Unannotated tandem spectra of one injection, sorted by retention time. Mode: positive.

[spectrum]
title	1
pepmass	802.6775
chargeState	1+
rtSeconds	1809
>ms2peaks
	184.0441 999
	185.0520 191
	186.0170 95
	282.3340 65
	300.3300 65
	622.7590 355
	640.6610 95
	802.6741 53

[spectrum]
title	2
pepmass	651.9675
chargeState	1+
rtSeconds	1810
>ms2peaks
	355.8280 118
	383.4680 202
	383.8670 158
	425.7100 292
	467.9420 428
	509.8430 426
	524.7640 181
	525.0980 332
	552.0430 999
	583.9691 256

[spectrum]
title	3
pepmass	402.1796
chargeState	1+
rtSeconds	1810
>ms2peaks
	99.1090 999
	100.0270 398
	221.1410 498
	222.1250 592
	224.9980 785
	226.0410 893
	239.0390 611
	240.0271 881
	296.1960 979
	299.9460 543

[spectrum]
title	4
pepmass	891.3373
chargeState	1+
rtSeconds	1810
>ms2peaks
	86.0381 46
	184.0530 106
	314.3460 999
	427.3340 77
	428.3760 60
	623.2891 81
	623.6480 83
	747.5150 97
	806.6900 141
	874.2761 126

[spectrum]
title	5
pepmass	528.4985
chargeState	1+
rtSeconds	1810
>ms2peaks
	57.0460 48
	85.0550 169
	86.0621 79
	102.0851 999
	104.0611 215
	111.0410 61
	129.0541 88
	184.0251 238
	510.2180 44
	510.5591 50

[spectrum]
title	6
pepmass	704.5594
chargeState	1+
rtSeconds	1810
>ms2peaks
	184.0820 999
	185.0350 163
	313.2690 159

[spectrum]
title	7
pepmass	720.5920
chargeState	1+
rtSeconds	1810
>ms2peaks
	146.9530 264
	184.0480 999
	184.9760 115
	575.5310 135
	597.4830 448

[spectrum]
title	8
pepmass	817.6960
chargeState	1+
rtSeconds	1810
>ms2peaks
	86.0600 66
	184.0760 999
	185.0760 242
	186.0960 189
	634.5750 63
	758.5471 162

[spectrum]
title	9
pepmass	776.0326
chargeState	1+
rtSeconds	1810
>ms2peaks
	86.0611 54
	184.0831 999
	185.0520 176
	315.2920 128
	316.3190 116
	426.8310 63
	468.9710 70
	510.9261 90
	514.8350 61
	542.8790 57

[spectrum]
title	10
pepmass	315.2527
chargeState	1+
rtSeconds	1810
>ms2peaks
	57.0230 356
	71.0950 332
	81.0560 290
	92.0660 229
	93.0620 151
	121.1140 517
	139.0921 957
	149.0081 314
	185.1340 300
	203.0891 999

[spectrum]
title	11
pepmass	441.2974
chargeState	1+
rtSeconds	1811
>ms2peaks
	56.9460 75
	81.0170 81
	98.9731 999
	158.9980 185
	181.0391 103
	265.2100 83
	315.2020 89
	352.0420 332
	381.3571 145
	384.9790 80

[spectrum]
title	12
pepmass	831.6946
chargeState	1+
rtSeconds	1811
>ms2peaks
	86.0851 132
	147.0250 101
	184.0130 999
	185.1020 59
	626.4700 40
	648.5961 473
	772.4540 180

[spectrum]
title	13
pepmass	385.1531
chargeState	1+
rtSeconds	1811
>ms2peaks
	73.0060 237
	91.0630 283
	149.0170 287
	223.0600 292
	224.9940 692
	226.0180 297
	227.0020 999
	241.1300 398
	301.0580 296
	358.7070 287

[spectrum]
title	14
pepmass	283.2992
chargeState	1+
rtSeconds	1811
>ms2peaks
	54.9900 114
	88.0161 372
	142.0710 999

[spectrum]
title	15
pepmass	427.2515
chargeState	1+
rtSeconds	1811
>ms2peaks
	56.9831 85
	71.0841 140
	121.1411 110
	139.1190 271
	185.1221 278
	203.1010 999

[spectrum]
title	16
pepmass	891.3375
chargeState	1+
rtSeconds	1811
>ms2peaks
	104.1410 95
	184.0051 999
	314.2191 420
	315.3410 565
	429.2161 311
	572.5421 132
	624.4950 147
	807.3530 90
	807.7560 100
	875.3380 160

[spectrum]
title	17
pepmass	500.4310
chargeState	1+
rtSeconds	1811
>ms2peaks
	73.9631 999
	163.1081 47
	203.1580 173
	444.3470 67

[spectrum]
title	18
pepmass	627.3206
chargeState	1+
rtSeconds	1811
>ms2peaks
	81.1100 222
	85.0600 190
	91.0400 242
	92.9900 172
	95.1301 232
	159.0710 234
	221.0761 179
	241.0901 164
	341.1970 999
	545.2000 313

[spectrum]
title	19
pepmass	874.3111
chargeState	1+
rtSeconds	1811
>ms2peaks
	86.0620 124
	146.9400 49
	184.0190 999
	185.0940 104
	305.9050 56
	314.3040 384
	315.3240 525
	692.5240 65
	816.5090 58
	816.8550 48

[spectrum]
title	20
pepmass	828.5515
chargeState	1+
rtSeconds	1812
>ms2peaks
	86.1051 74
	146.9411 56
	184.1030 999
	185.0421 177
	186.0510 59
	645.4901 354
	769.5101 117

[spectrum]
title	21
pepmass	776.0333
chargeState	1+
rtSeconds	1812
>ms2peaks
	184.1010 999
	185.0520 264
	314.2910 174
	316.3560 188
	469.9271 210
	511.9250 282
	515.8210 217
	593.4570 178
	760.0980 150
	760.4670 310

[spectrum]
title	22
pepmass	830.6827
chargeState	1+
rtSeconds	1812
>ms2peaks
	86.1170 175
	146.9321 131
	184.0890 999
	185.0880 89
	570.5941 55
	625.5720 77
	647.6020 844
	771.5740 288

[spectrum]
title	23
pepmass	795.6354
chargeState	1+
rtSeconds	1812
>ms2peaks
	86.0500 63
	184.0311 999
	185.0331 130
	612.6201 148
	736.6140 117

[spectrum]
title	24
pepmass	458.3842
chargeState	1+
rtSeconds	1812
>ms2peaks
	71.0640 167
	109.0680 215
	121.1220 146
	127.1280 999
	153.1130 187
	181.0461 420
	202.8450 177
	203.1711 432
	308.2461 854
	402.2440 161

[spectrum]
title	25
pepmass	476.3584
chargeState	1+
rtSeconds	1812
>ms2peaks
	148.9951 574
	166.9870 492
	221.0600 767
	225.0941 930
	238.9390 999
	280.9630 164
	295.1270 758
	299.0400 923
	369.1721 772
	381.3101 397

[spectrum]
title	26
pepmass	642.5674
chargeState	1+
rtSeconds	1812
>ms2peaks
	73.9730 999
	264.2541 166
	265.3350 154
	283.2790 88
	300.2641 117
	301.2690 132
	551.5220 91
	606.8110 106
	624.3281 112
	624.6630 979

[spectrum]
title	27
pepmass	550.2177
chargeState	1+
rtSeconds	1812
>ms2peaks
	85.0100 119
	95.0421 145
	239.1230 151
	239.9890 117
	241.1770 121
	356.9320 191
	384.8300 999
	426.8130 572
	468.8620 442
	497.3290 237

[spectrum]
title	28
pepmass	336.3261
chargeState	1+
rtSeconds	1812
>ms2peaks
	57.0311 676
	89.0380 465
	95.1101 696
	97.0970 502
	111.0641 335
	123.0600 496
	137.0610 345
	149.0221 454
	301.0870 348
	319.2790 999

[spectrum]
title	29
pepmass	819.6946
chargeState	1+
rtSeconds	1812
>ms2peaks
	86.0620 55
	184.0880 999
	185.0250 94
	342.4100 42
	636.5811 141
	760.5701 147
	819.6860 147

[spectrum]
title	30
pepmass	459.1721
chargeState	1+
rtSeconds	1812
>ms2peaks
	149.0941 275
	159.0581 999
	166.9931 225
	221.1280 250
	225.0270 445
	226.0500 348
	239.0720 295
	299.0421 231
	299.9680 355
	383.2940 886

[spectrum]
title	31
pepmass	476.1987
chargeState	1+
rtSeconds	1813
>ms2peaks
	142.0710 999
	224.9720 511
	227.0260 527
	240.1410 500
	242.0720 333
	284.0101 357
	298.1190 402
	300.9900 481
	372.0310 758
	412.3560 367

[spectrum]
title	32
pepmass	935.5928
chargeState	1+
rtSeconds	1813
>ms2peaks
	205.9181 68
	306.0031 999
	307.8700 81
	314.3311 103
	618.9631 66
	650.6901 78
	752.3160 83
	758.6900 133
	782.7930 70
	815.6161 52

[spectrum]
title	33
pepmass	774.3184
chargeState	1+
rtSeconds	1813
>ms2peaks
	86.0670 162
	147.0121 412
	184.0641 999
	185.0900 250
	315.3380 297
	316.2820 256
	571.6290 264
	593.5740 706
	652.6550 537
	717.5930 428

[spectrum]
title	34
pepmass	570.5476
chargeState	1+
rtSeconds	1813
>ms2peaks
	71.0260 106
	85.0920 111
	95.0410 224
	239.2270 95
	313.3210 349
	323.0630 122
	405.1250 207
	487.1901 99
	489.2000 98
	551.5500 999

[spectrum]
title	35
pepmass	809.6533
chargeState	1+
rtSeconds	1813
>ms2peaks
	147.0110 64
	184.0630 999
	185.0331 140
	604.6340 52
	626.5991 182
	750.6100 101
	809.6610 117

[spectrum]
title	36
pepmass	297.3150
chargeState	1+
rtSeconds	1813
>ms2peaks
	54.9100 299
	57.0881 405
	69.0950 197
	81.0171 300
	83.0790 199
	91.0851 233
	97.0660 219
	133.0210 194
	225.0040 386
	227.0280 999

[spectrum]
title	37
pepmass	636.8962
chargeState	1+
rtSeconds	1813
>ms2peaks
	95.0300 330
	337.2960 423
	338.2931 925
	339.2451 849
	340.1310 863
	429.7800 399
	471.8760 933
	485.8741 382
	513.8431 518
	602.4600 999

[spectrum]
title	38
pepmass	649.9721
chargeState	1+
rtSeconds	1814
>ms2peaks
	183.9350 705
	265.3060 447
	396.8010 426
	399.6540 443
	438.8170 595
	465.8961 979
	507.9200 597
	522.9030 699
	549.9050 999
	582.2130 478

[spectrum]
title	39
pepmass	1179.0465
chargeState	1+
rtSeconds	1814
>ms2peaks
	373.8971 146
	478.5120 151
	591.4890 659
	610.6170 999
	619.3611 139
	650.0560 122
	654.4960 122
	676.9470 142
	686.7080 131
	740.2911 111

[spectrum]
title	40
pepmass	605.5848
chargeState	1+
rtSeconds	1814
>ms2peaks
	80.9980 47
	95.0721 63
	225.2511 51
	272.2380 59
	299.3340 884
	346.4091 999
	570.6120 780

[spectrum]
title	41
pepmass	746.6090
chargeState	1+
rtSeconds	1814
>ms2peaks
	184.0341 999
	185.0680 165
	287.3260 49
	606.6060 65
	623.4971 67

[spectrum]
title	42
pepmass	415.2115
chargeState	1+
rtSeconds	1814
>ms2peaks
	73.0260 57
	91.0130 55
	119.0770 999
	120.0770 588
	129.0090 42
	151.0480 48
	346.0471 69

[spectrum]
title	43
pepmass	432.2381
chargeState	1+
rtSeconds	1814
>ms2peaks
	69.0190 63
	119.0370 999
	135.1780 415
	147.0450 43
	167.1070 40
	281.2710 43
	355.2760 56

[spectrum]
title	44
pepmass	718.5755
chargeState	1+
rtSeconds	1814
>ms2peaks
	86.0230 42
	184.0840 999
	185.1320 201
	578.6240 55

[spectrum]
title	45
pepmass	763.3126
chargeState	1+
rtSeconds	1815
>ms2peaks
	86.0991 42
	184.0701 999
	185.0871 295
	186.0851 132
	286.1950 123

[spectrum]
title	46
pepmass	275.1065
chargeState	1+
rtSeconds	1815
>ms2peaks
	56.9341 256
	81.0360 187
	105.0350 999
	109.1440 377
	123.1100 484
	148.9480 296
	165.0421 240
	197.0690 613
	201.1830 204
	257.1060 659

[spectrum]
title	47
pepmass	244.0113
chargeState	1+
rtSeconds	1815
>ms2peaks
	55.0080 711
	73.0220 206
	83.0640 999
	97.0800 42
	114.0020 42
	140.9781 59
	159.8960 172
	188.0091 109
	216.0000 96
	226.2220 97

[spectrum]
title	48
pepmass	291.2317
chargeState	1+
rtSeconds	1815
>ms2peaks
	56.9610 548
	85.0921 415
	95.0021 246
	105.1140 387
	109.1240 404
	121.0220 999
	123.0881 808
	135.1440 281
	196.9420 368
	273.1971 385

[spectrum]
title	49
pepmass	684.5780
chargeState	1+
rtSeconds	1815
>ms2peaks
	94.9570 354
	183.9850 925
	239.2620 355
	339.1870 485
	358.9360 999
	411.3680 832
	429.2310 334
	537.4551 429
	569.4980 461
	649.7070 861

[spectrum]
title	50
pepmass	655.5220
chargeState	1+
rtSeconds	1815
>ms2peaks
	95.0280 85
	339.2180 66
	368.3021 71
	485.2570 75
	487.3430 99
	543.3311 999
	577.5790 95
	582.3060 109
	599.5161 707
	638.1970 84

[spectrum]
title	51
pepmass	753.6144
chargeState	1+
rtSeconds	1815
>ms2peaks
	86.1011 40
	184.0670 999
	185.0641 281
	186.0670 113
	570.5920 67

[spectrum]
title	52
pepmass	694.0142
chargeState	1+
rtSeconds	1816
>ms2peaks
	383.7220 249
	384.8110 159
	441.7460 175
	467.7200 252
	509.9091 370
	510.8520 202
	525.0640 460
	551.9490 999
	584.0081 153
	634.0620 476

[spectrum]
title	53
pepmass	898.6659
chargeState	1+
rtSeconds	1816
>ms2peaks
	81.0370 41
	83.0980 55
	86.0930 146
	97.0480 66
	146.8700 181
	184.0040 99
	693.7470 117
	715.6660 736
	839.6481 999

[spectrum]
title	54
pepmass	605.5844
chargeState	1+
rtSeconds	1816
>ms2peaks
	299.3470 50
	301.3030 72
	347.2450 58
	348.4150 94
	383.0660 42
	439.1610 290
	495.2480 999
	551.3600 319
	572.6110 158

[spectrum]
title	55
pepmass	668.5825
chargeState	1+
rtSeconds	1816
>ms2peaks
	74.0281 999
	555.3890 152
	556.3881 435
	570.5390 48
	611.5000 61
	612.4960 636

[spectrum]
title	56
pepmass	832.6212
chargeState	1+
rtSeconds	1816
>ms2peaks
	86.1050 155
	147.0320 189
	184.0150 920
	341.3361 53
	361.3581 102
	472.3120 64
	627.5961 104
	649.6280 999
	773.6070 409

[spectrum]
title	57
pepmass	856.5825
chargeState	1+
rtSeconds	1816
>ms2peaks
	86.0790 159
	146.9380 86
	184.0401 999
	185.0870 201
	186.1030 131
	651.5161 59
	673.6340 584
	797.6071 199

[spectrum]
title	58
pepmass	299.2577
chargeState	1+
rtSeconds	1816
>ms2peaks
	56.9610 999
	57.9610 197
	68.9930 180
	71.0350 352
	81.0701 253
	83.0450 255
	85.9740 305
	95.0630 232
	123.1660 216
	282.0521 202

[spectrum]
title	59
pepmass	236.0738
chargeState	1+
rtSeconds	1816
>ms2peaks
	55.9870 137
	56.9901 242
	57.9810 118
	76.9470 77
	95.0370 465
	105.0400 94
	141.0820 582
	179.0730 82
	180.1300 289
	219.1010 999

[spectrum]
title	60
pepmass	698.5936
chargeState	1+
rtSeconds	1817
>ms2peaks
	85.0770 91
	149.0050 72
	221.0990 117
	224.9880 160
	239.1261 289
	295.1560 104
	298.9141 75
	425.3281 999
	425.7541 123
	551.5710 751

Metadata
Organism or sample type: Homo sapiens
Mass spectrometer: Orbitrap Eclipse
Study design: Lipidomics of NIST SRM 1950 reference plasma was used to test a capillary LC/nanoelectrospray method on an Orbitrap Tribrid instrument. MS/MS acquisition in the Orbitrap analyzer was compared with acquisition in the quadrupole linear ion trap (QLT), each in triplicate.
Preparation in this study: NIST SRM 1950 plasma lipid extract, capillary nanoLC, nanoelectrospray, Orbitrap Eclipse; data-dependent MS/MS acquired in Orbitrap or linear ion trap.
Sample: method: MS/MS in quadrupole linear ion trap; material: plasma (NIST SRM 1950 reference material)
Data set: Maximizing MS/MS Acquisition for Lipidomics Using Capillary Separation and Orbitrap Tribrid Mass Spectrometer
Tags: lipidomics, nanoLC, tribrid instrument
